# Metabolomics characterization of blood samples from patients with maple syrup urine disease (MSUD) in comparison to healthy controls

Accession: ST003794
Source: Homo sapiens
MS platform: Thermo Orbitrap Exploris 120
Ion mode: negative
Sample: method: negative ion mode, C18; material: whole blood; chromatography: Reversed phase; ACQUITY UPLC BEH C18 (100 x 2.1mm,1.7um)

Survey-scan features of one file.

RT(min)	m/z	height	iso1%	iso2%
7.20	510.6902	3.0e5	-	-
7.21	177.9049	3.0e6	-	-
7.21	297.8167	1.6e6	-	-
7.21	237.8609	1.5e6	-	-
7.21	336.8155	1.4e6	-	-
7.21	262.8830	1.0e6	-	-
7.21	138.8744	9.2e5	-	-
7.22	132.8669	2.5e6	-	-
7.22	266.8038	2.0e6	-	-
7.22	487.6658	6.6e5	-	-
7.22	218.8737	6.0e5	-	-
7.22	220.8707	6.0e5	-	-
7.22	530.6584	5.8e5	-	-
7.22	483.6717	3.8e5	-	-
7.22	572.6429	3.7e5	-	-
7.22	244.9529	3.6e5	-	-
7.22	100.9518	3.3e5	-	-
7.22	217.9006	3.2e5	-	-
7.22	407.8156	3.1e5	-	-
7.23	295.8196	2.6e6	-	-
7.23	158.9388	1.2e6	-	-
7.23	371.7491	9.7e5	-	-
7.23	353.7783	9.3e5	-	-
7.23	146.9580	8.6e5	-	-
7.23	351.7811	6.7e5	-	-
7.23	425.7133	5.9e5	-	-
7.23	321.8226	5.6e5	-	-
7.23	346.7272	5.4e5	-	-
7.23	228.9024	4.4e5	-	-
7.23	181.8990	4.3e5	-	-
7.23	532.5816	4.2e5	-	-
7.23	280.8265	3.9e5	-	-
7.23	619.5564	3.7e5	-	-
7.23	431.7043	3.6e5	-	-
7.23	384.7177	3.2e5	-	-
7.23	578.5605	3.0e5	-	-
7.24	152.8828	3.3e6	-	-
7.24	235.8639	1.7e6	-	-
7.24	193.8789	9.4e5	-	-
7.24	429.7074	8.9e5	-	-
7.24	412.7448	8.4e5	-	-
7.24	278.8569	8.1e5	-	-
7.24	278.8295	7.6e5	-	-
7.24	528.6614	7.3e5	-	-
7.24	503.6399	7.2e5	-	-
7.24	328.7563	6.7e5	-	-
7.24	472.7000	5.9e5	-	-
7.24	303.8513	5.8e5	-	-
7.24	267.8119	5.6e5	-	-
7.24	162.9122	5.5e5	-	-
7.24	441.6870	5.4e5	-	-
7.24	485.6686	5.3e5	-	-
7.24	411.7363	5.3e5	-	-
7.24	247.8898	4.9e5	-	-
7.24	559.6008	4.8e5	-	-
7.24	518.6049	4.7e5	-	-
7.24	319.8254	4.7e5	-	-
7.24	286.8612	4.0e5	-	-
7.24	438.7551	3.6e5	-	-
7.24	516.6077	3.2e5	-	-
7.24	704.5340	3.1e5	-	-
7.24	644.5777	3.1e5	-	-
7.24	120.9430	2.9e5	-	-
7.24	268.8009	2.9e6	-	-
7.24	243.9528	2.5e6	-	-
7.24	369.7520	1.6e6	-	-
7.24	216.9336	1.2e6	-	-
7.24	396.7708	1.0e6	-	-
7.24	367.7549	8.8e5	-	-
7.24	160.9146	8.4e5	-	-
7.24	272.7950	8.2e5	-	-
7.24	394.7736	7.2e5	-	-
7.24	292.8065	6.9e5	-	-
7.24	187.9337	6.6e5	-	-
7.24	460.6470	6.5e5	-	-
7.24	398.7678	5.8e5	-	-
7.24	458.6500	5.7e5	-	-
7.24	255.8322	5.5e5	-	-
7.24	447.6786	5.3e5	-	-
7.24	340.7358	5.1e5	-	-
7.24	550.5532	5.0e5	-	-
7.24	545.6239	4.4e5	-	-
7.24	179.9457	4.0e5	-	-
7.24	520.6020	3.9e5	-	-
7.24	277.8744	3.6e5	-	-
7.24	386.7147	3.6e5	-	-
7.24	379.7807	3.1e5	-	-
7.24	469.6941	3.1e5	-	-
7.24	125.8722	3.0e5	-	-
7.25	130.9912	3.1e6	-	-
7.25	311.7937	3.1e6	-	-
7.25	309.7966	2.3e6	-	-
7.25	385.7261	1.4e6	-	-
7.25	427.7105	9.5e5	-	-
7.25	445.6814	8.7e5	-	-
7.25	470.7031	8.6e5	-	-
7.25	294.8035	7.2e5	-	-
7.25	243.8990	6.0e5	-	-
7.25	514.6843	5.4e5	-	-
7.25	236.8447	5.2e5	-	-
